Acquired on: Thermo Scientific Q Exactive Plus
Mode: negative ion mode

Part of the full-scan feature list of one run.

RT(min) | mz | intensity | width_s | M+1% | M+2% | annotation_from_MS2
10.59 | 451.271 | 2.7e6 | 3 | 28 | 4 | C25H39O7-
10.67 | 112.986 | 1.3e6 | 14 | - | - |
10.68 | 269.046 | 1.6e6 | 5 | 16 | 1 |
10.74 | 469.228 | 1.7e6 | 4 | 27 | 3 |
10.79 | 469.281 | 2.8e6 | 3 | 28 | 4 |
10.80 | 483.334 | 1.5e6 | 3 | 29 | 5 |
10.86 | 471.243 | 6.4e6 | 3 | 27 | 3 |
10.95 | 345.229 | 1.3e6 | 4 | 20 | 3 | C18H33O6-
10.96 | 535.340 | 1.1e6 | 3 | 32 | 7 | C29H47N2O7-
10.98 | 227.130 | 1.3e6 | 4 | 12 | - |
11.02 | 469.227 | 2.5e6 | 3 | 27 | 2 |
11.05 | 112.986 | 1.3e6 | 22 | 3 | - |
11.06 | 423.276 | 1.9e6 | 4 | 26 | 4 |
11.07 | 469.281 | 2.5e6 | 2 | - | - |
11.08 | 587.289 | 1.3e6 | 6 | 37 | 7 |
11.11 | 453.286 | 2.3e8 | 4 | 28 | 5 |
11.11 | 407.281 | 2.0e8 | 4 | 25 | 4 |
11.11 | 815.592 | 1.8e8 | 4 | 55 | 16 |
11.11 | 470.276 | 1.6e7 | 4 | 28 | 5 |
11.11 | 90.732 | 5.8e6 | 3 | - | - |
11.11 | 492.297 | 4.7e6 | 6 | 32 | 6 |
11.11 | 837.599 | 3.2e6 | 5 | 58 | 14 |
11.11 | 443.258 | 2.9e6 | 5 | 32 | 35 |
11.11 | 90.844 | 1.6e6 | 4 | - | - |
11.12 | 90.621 | 1.1e7 | 3 | - | - |
11.12 | 813.577 | 6.1e6 | 3 | 53 | - |
11.12 | 405.265 | 4.5e6 | 5 | 28 | 26 |
11.12 | 385.133 | 1.8e6 | 4 | 19 | - | C18H25O7S-
11.13 | 451.271 | 2.1e6 | 8 | 28 | - | C25H39O7-
11.13 | 453.253 | 1.3e6 | 5 | 33 | - |
11.13 | 445.115 | 1.1e6 | 4 | 22 | - |
11.15 | 475.268 | 1.5e6 | 9 | - | - |
11.17 | 879.582 | 4.2e6 | 3 | 53 | 18 |
11.18 | 471.243 | 4.5e7 | 3 | 27 | 3 | C24H39O7S-
11.21 | 487.238 | 1.0e7 | 3 | 27 | 3 |
11.24 | 397.206 | 1.8e6 | 4 | 23 | 4 |
11.24 | 513.344 | 1.7e6 | 3 | 30 | 6 |
11.27 | 357.062 | 7.9e6 | 3 | 20 | 3 |
11.29 | 405.265 | 1.9e7 | 3 | 27 | - |
11.29 | 487.238 | 1.8e7 | 3 | 27 | 3 |
